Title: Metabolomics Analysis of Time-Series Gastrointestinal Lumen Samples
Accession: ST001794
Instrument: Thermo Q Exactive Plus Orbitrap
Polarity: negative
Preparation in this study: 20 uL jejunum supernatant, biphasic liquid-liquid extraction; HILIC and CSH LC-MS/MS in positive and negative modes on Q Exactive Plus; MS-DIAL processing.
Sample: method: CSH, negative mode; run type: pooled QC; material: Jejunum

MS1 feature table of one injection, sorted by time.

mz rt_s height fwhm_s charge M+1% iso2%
154.946 7 2.5e6 7 - - -
141.015 9 4.1e6 5 - - -
141.015 14 4.4e6 4 - - -
141.015 18 3.9e6 2 - - -
141.015 19 4.1e6 3 - - -
154.946 20 2.9e6 13 - - -
415.032 22 3.9e7 1 1 18 3
353.086 22 2.5e7 2 1 18 -
191.054 22 1.9e7 2 1 8 2
179.033 22 1.2e7 2 1 10 -
437.047 22 6.7e6 1 - - -
367.102 22 3.8e6 1 - - -
230.011 22 2.5e6 2 - - -
197.030 22 1.9e6 1 - - -
515.117 22 1.7e6 1 - - -
363.097 22 1.6e6 1 - - -
337.091 22 1.4e6 1 - - -
429.047 22 1.4e6 1 - - -
449.107 22 1.2e6 1 - - -
155.008 22 1.1e6 1 - - -
564.079 22 1.6e6 2 1 32 -
532.266 22 8.1e6 1 1 26 31
187.096 22 5.1e6 3 1 11 -
548.261 22 3.8e6 1 - - -
188.985 22 2.0e6 1 - - -
129.018 22 1.5e6 3 - - -
230.995 22 1.5e6 2 - - -
258.991 22 1.5e6 2 - - -
212.016 22 1.2e6 5 1 12 -
464.299 23 9.3e7 2 1 28 5
448.305 23 8.4e7 2 1 29 5
484.281 23 3.8e6 2 1 31 33
273.006 23 2.8e6 2 1 13 -
446.289 23 2.3e6 2 1 36 -
186.112 23 1.6e6 3 - - -
511.300 23 1.2e6 2 1 44 -
498.287 23 5.1e7 2 1 30 3
514.282 23 3.7e7 2 1 30 4
806.415 23 1.5e6 2 1 54 -
496.272 23 1.4e6 2 1 26 -
214.143 23 1.1e6 3 - - -
377.084 24 7.2e6 3 1 17 29
341.107 24 5.9e6 2 1 14 -
401.128 24 5.0e6 2 1 17 -
130.086 24 2.6e6 1 1 17 -
790.420 24 1.7e6 2 1 31 -
503.159 24 1.2e6 2 - - -
215.031 24 2.8e7 2 1 7 33
367.103 24 2.3e7 2 1 16 -
181.070 24 1.6e7 3 1 6 2
369.119 24 1.5e7 2 - - -
179.055 24 1.0e7 3 1 5 -
217.047 24 8.2e6 2 - - -
161.044 24 5.3e6 2 1 9 -
391.287 24 5.1e6 2 1 28 -
219.044 24 2.6e6 2 - - -
226.995 24 2.0e6 1 - - -
180.065 24 1.9e6 2 - - -
143.033 24 1.7e6 3 - - -
335.076 25 4.9e7 3 1 18 3
150.054 25 1.4e7 2 - - -
130.086 25 7.7e6 3 1 6 -
269.087 25 2.7e6 2 - - -
310.149 25 2.6e6 2 - - -
279.088 25 1.6e6 2 - - -
344.133 25 1.6e6 1 - - -
217.001 25 5.0e6 2 - - -
233.065 25 4.0e6 2 1 10 8
173.044 25 2.5e6 3 - - -
228.159 25 1.5e6 4 1 14 -
157.085 25 1.2e6 3 - - -
141.015 25 4.4e7 5 1 5 1
171.101 25 6.8e6 2 1 10 -
305.022 25 1.8e6 5 1 9 -
150.054 26 2.5e7 3 1 9 -
223.018 26 2.6e6 4 1 5 -
365.086 26 2.2e6 5 - - -
212.130 26 1.3e6 22 - - -
464.299 26 5.7e7 2 1 27 -
514.282 26 1.8e7 2 - - -
164.070 26 2.7e6 4 - - -
546.302 26 2.5e6 2 1 32 -
242.175 27 1.8e7 3 1 14 -
221.117 27 3.4e6 3 1 12 -
530.307 27 7.8e6 3 1 28 -
580.290 27 2.3e6 2 1 37 -
212.016 27 1.2e6 4 - - -
448.305 28 2.6e8 2 1 29 5
498.287 28 1.3e8 2 1 30 3
897.618 28 2.4e6 2 1 45 -
554.313 28 1.5e6 2 1 14 -
124.572 28 1.5e6 2 - - -
556.329 28 1.5e7 2 1 33 -
506.346 28 1.5e6 1 - - -
193.049 29 2.3e6 3 1 7 -
270.206 29 1.6e6 2 - - -
158.059 30 4.4e6 2 1 11 -
515.302 30 4.1e6 2 1 30 -
482.292 31 1.3e7 2 1 28 3
432.310 31 2.1e6 2 1 31 -
540.334 32 1.7e6 2 1 28 -
339.264 33 1.2e7 2 1 20 3
535.307 34 6.1e6 2 1 34 3
157.122 34 1.3e6 2 1 11 -
311.221 34 1.3e6 3 1 22 -
353.086 35 1.1e6 16 - - -
265.147 36 9.1e6 2 1 13 4
277.180 36 8.3e6 2 1 19 2
297.151 37 1.3e7 3 1 18 5
499.308 37 1.9e6 3 1 28 -
174.952 37 1.2e6 51 - - -
232.923 39 1.5e6 50 - - -
171.137 40 1.7e6 2 1 13 -
476.276 41 7.7e6 2 1 26 -
309.173 41 1.9e6 1 - - -
212.130 42 1.2e6 4 - - -
311.167 43 4.0e7 3 1 18 4
295.226 45 4.0e6 2 1 20 -
325.183 45 7.1e7 2 1 20 4
293.178 45 1.1e7 2 - - -
293.211 45 6.6e6 2 1 20 -
271.227 45 2.4e6 2 1 16 -
339.198 45 2.4e6 1 - - -
269.211 45 2.2e6 2 - - -
735.379 45 2.1e6 1 - - -
576.328 45 1.4e6 1 - - -
499.148 45 1.3e6 2 - - -
507.271 45 1.3e6 2 - - -
212.017 45 1.2e6 14 1 10 -
297.242 46 4.2e6 2 1 21 -
141.015 49 4.4e6 4 - - -
154.946 49 2.8e6 17 - - -
212.130 53 1.2e6 8 - - -
325.183 53 6.3e6 5 1 19 5
295.226 56 2.2e6 6 1 22 -
199.169 58 3.9e6 5 1 12 -
208.933 60 1.6e6 38 - - -
212.132 60 1.1e6 5 - - -
552.329 61 2.1e6 5 1 29 7
339.198 61 2.1e6 7 1 23 5
172.956 62 5.0e6 48 - - -
713.350 63 3.0e6 5 1 35 33
677.373 64 2.5e6 5 1 37 9
602.344 64 2.0e6 4 1 33 8
212.017 64 1.2e6 7 - - -
737.394 64 6.3e6 5 1 40 11
141.015 64 3.7e6 3 - - -
578.344 65 3.8e6 4 1 29 5
225.185 65 3.5e6 4 1 14 -
154.946 68 3.3e6 20 - - -
212.015 69 1.2e6 5 - - -
578.344 70 7.5e6 4 1 30 7
212.130 70 1.3e6 20 - - -
476.276 71 1.7e6 4 1 26 6
141.015 73 4.1e6 4 - - -
212.019 74 1.1e6 9 - - -
497.287 75 3.0e6 5 1 23 6
464.276 76 7.5e6 4 1 25 5
554.344 77 4.1e6 3 1 29 7
141.015 79 4.2e6 2 - - -
212.015 81 1.2e6 7 1 10 -
299.200 83 1.1e7 4 1 22 -
551.297 83 4.2e6 3 1 30 28
301.216 83 3.8e7 3 1 21 3
575.341 83 4.5e6 3 1 31 7
395.188 83 1.2e6 3 1 31 22
489.276 84 2.9e6 5 1 31 4
515.320 84 1.2e6 3 1 27 -
239.200 84 1.8e6 4 1 19 -
554.344 85 9.9e7 3 1 28 6
540.329 85 4.1e6 4 1 30 7
480.307 85 2.9e6 3 1 24 5
1049.676 85 1.6e6 3 1 59 17
171.101 85 1.2e6 4 1 9 -
452.276 86 8.9e6 3 1 24 4
580.360 86 3.5e6 4 1 30 6
187.096 86 1.3e6 3 1 11 -
212.018 87 1.2e6 6 - - -
373.203 87 3.5e6 3 1 18 60
277.216 88 1.4e8 4 1 19 2
359.219 88 2.3e6 4 1 28 -
212.014 88 1.1e6 4 - - -
141.015 89 4.2e6 3 - - -
451.181 89 1.4e6 3 1 24 17
227.200 90 5.0e7 3 1 16 1
575.342 90 1.8e6 4 1 28 4
551.297 90 1.7e6 4 1 32 33
309.203 90 1.2e6 3 1 20 -
141.015 90 4.2e6 4 - - -
171.101 91 1.5e6 4 1 11 -
208.933 91 1.3e6 19 - - -
172.956 93 4.5e6 21 - - -
154.946 93 3.1e6 27 - - -
313.216 93 6.0e6 4 1 23 3
580.360 94 1.3e7 3 1 31 6
141.015 94 4.1e6 4 - - -
478.292 95 1.8e6 4 1 29 -
501.196 95 1.6e6 4 1 30 17
363.208 95 1.3e6 4 1 31 31
327.231 95 8.0e7 4 1 24 3
409.234 96 1.5e6 4 1 26 -
411.274 97 6.2e6 3 1 25 4
387.229 97 2.5e6 3 1 24 30
313.216 100 5.1e6 4 1 20 2
361.258 100 3.9e6 4 1 26 3
253.216 101 1.0e8 4 1 18 2
335.219 101 2.6e6 4 1 19 30
349.204 101 2.1e6 4 1 20 68
411.274 103 3.4e6 4 1 29 5
141.015 104 4.4e6 10 - - -
232.923 105 1.5e6 19 - - -
568.360 106 7.4e6 4 1 30 7
241.216 106 4.0e6 4 1 18 -
477.196 107 2.2e6 4 1 28 -
361.258 107 1.9e6 3 1 24 -
403.210 107 1.1e6 4 1 29 -
385.234 108 4.5e6 4 1 22 2
303.232 108 2.7e8 3 1 22 3
399.219 108 3.8e6 3 1 20 96
607.471 108 2.7e6 3 1 49 12
339.208 108 1.9e6 3 1 22 26
629.453 108 1.4e6 3 1 43 7
212.128 108 1.2e6 3 - - -
387.274 111 2.3e6 3 1 25 -
241.216 113 1.1e7 3 1 17 -
212.064 114 1.3e6 8 - - -
277.952 115 1.5e6 2 - - -
279.232 115 1.3e9 3 1 20 2
559.471 115 3.3e7 3 1 45 8
361.235 115 1.8e7 4 1 21 2
375.219 115 1.4e7 4 1 19 -
581.453 115 1.1e7 3 1 39 10
347.218 115 2.2e6 3 - - -
301.216 115 1.7e6 4 1 27 -
280.152 115 1.5e6 3 - - -
377.215 117 8.6e6 5 1 26 30
611.505 117 1.8e6 4 - - -
453.196 117 1.4e6 6 - - -
443.237 117 1.1e6 3 - - -
387.273 118 2.3e6 3 1 21 -
212.015 118 1.2e6 7 - - -
212.019 119 1.2e6 4 - - -
329.247 120 9.3e6 3 1 25 3
208.933 120 1.4e6 7 - - -
399.273 125 4.2e6 3 1 29 6
413.289 125 4.3e7 3 1 26 4
389.245 125 1.5e7 3 1 23 31
267.232 126 2.1e7 3 1 19 2
437.289 127 1.4e6 3 1 28 -
141.015 128 4.5e6 19 - - -
232.923 129 1.5e6 14 - - -
154.946 129 3.4e6 22 - - -
212.019 129 1.3e6 9 - - -
172.956 130 4.7e6 21 - - -
582.376 130 2.1e7 3 1 32 7
568.360 131 1.1e6 3 1 27 -
212.131 131 1.4e6 21 1 11 -
413.289 132 5.3e7 3 1 25 4
389.245 132 1.1e7 4 1 24 34
399.273 132 4.6e6 3 1 28 9
212.015 132 1.2e6 6 1 13 -
401.235 133 1.6e6 3 1 23 85
305.247 133 6.4e7 3 1 23 3
480.308 133 5.7e6 3 1 26 5
387.250 133 1.3e6 4 1 28 -
141.015 135 4.6e6 5 - - -
208.933 136 1.3e6 5 - - -
141.015 136 5.1e6 7 1 5 -
258.250 139 3.9e7 3 1 17 2
514.490 139 1.8e6 3 1 41 -
255.232 140 1.4e9 3 1 17 1
337.235 140 2.1e7 4 1 20 2
351.219 140 1.3e7 5 1 23 68
511.471 141 3.9e7 3 1 35 6
533.453 141 8.7e6 3 1 46 -
355.211 141 2.5e6 5 - - -
587.506 141 2.1e6 4 - - -
301.237 141 1.6e6 4 - - -
323.219 141 1.8e6 5 - - -
419.238 142 1.4e6 5 - - -
212.128 142 1.3e6 3 - - -
305.247 142 5.2e6 3 1 22 -
212.017 143 1.4e6 10 - - -
208.933 144 1.4e6 8 - - -
172.956 145 4.2e6 9 - - -
154.946 145 3.0e6 6 - - -
212.131 145 1.2e6 9 - - -
232.923 146 1.6e6 8 - - -
141.015 147 4.8e6 5 - - -
212.064 149 1.3e6 5 - - -
212.128 150 1.2e6 4 - - -
389.289 151 1.9e7 3 1 22 -
365.245 151 4.9e6 3 1 22 55
375.274 151 1.5e6 3 1 24 19
212.062 151 1.2e6 11 - - -
212.017 151 1.3e6 6 - - -
611.523 151 8.3e6 2 1 40 -
212.129 152 1.3e6 7 - - -
363.250 153 3.1e7 6 - - -
377.235 153 2.6e7 6 1 23 33
613.521 153 7.3e6 3 1 39 -
317.223 153 5.8e6 3 1 21 -
331.263 153 4.1e6 3 1 27 -
140.875 153 2.8e6 3 - - -
327.253 153 2.7e6 5 - - -
466.297 153 2.5e6 4 - - -
667.487 153 2.5e6 4 - - -
347.256 153 2.1e6 3 - - -
140.879 153 1.2e6 3 - - -
281.247 153 4.9e9 3 1 20 2
563.502 153 2.5e8 3 1 41 8
585.484 153 3.1e7 4 1 39 -
282.553 153 5.8e6 3 - - -
279.951 153 5.4e6 2 - - -
282.160 154 4.4e6 4 - - -
380.234 155 2.2e6 7 - - -
319.221 155 2.2e6 3 - - -
213.072 155 1.1e6 2 - - -
364.253 155 6.2e6 6 - - -
279.954 155 3.0e6 2 - - -
282.549 155 2.7e6 2 - - -
587.491 155 2.1e6 3 - - -
281.339 155 8.5e6 4 - - -
455.212 155 1.8e6 9 - - -
349.235 156 2.5e6 3 - - -
381.226 156 2.0e6 4 - - -
339.231 157 6.2e6 2 1 26 -
212.131 159 1.4e6 4 - - -
389.289 159 1.1e7 3 1 24 -
365.245 159 1.8e6 3 1 22 -
141.015 161 5.5e6 7 1 6 -
212.084 161 1.3e6 33 - - -
637.539 162 6.7e6 3 1 42 12
269.248 162 6.5e6 5 1 20 -
415.305 163 3.1e8 3 1 26 4
401.289 163 3.5e7 3 1 24 4
398.289 163 1.5e6 3 1 38 -
391.261 163 4.0e7 4 1 22 29
303.232 163 1.5e6 4 1 26 -
212.132 165 1.2e6 4 - - -
465.303 165 2.8e7 3 1 30 3
591.388 168 2.4e6 4 1 41 11
307.263 168 6.5e6 3 1 22 3
141.015 169 6.7e6 14 - - -
415.305 170 3.9e8 3 1 26 4
391.261 170 3.5e7 4 1 22 32
401.289 170 3.1e7 3 1 23 3
625.539 170 6.3e6 3 1 42 10
398.289 170 1.9e6 3 1 26 -
212.132 170 1.3e6 2 - - -
269.248 170 4.6e7 3 1 19 2
351.250 170 1.9e6 3 1 18 -
365.235 170 1.4e6 4 1 15 72
212.085 172 1.4e6 32 - - -
212.018 172 1.4e6 21 - - -
212.015 173 1.2e6 4 - - -
242.175 173 1.6e6 3 1 17 -
172.956 175 3.8e6 11 - - -
212.064 176 1.2e6 10 - - -
403.305 177 7.8e6 3 1 24 3
141.015 177 5.3e6 2 - - -
379.261 177 2.8e6 3 1 22 35
154.946 178 2.7e6 12 - - -
232.923 180 1.6e6 11 - - -
208.933 180 1.3e6 10 - - -
295.263 181 7.0e6 3 1 19 3
141.015 181 6.0e6 4 - - -
242.175 181 2.4e6 3 1 15 -
157.122 181 1.5e6 3 1 9 -
403.305 183 3.1e8 2 1 25 4
389.289 183 2.4e7 3 1 24 -
379.261 183 2.3e7 3 1 22 32
269.248 183 5.7e6 3 1 17 -
386.290 183 1.2e6 2 1 24 -
141.015 183 6.6e6 7 - - -
463.327 183 1.7e6 3 - - -
212.017 185 1.4e6 6 1 11 -
208.933 186 1.3e6 6 - - -
441.248 189 1.3e6 3 1 26 -
331.266 190 1.2e6 34 - - -
391.287 190 1.5e7 22 1 24 -
141.015 190 7.0e6 6 - - -
377.271 190 2.2e6 2 1 25 -
501.322 190 2.0e6 4 1 24 -
443.300 190 1.2e6 3 - - -
457.315 191 3.4e7 3 1 28 5
367.243 191 5.3e6 6 - - -
369.239 191 2.0e6 6 1 16 -
433.271 191 1.0e7 3 1 25 28
681.565 191 3.0e6 3 1 45 -
351.250 191 2.7e6 4 1 19 -
447.268 191 1.6e6 4 1 21 -
212.130 191 1.5e6 16 - - -
283.263 192 1.1e9 3 1 20 2
365.266 192 2.2e7 4 1 24 4
379.251 192 2.0e7 4 1 23 31
567.534 192 1.7e7 3 1 43 9
589.516 192 6.8e6 3 1 39 10
615.537 192 6.7e6 3 1 44 12
468.313 192 2.1e6 3 1 30 -
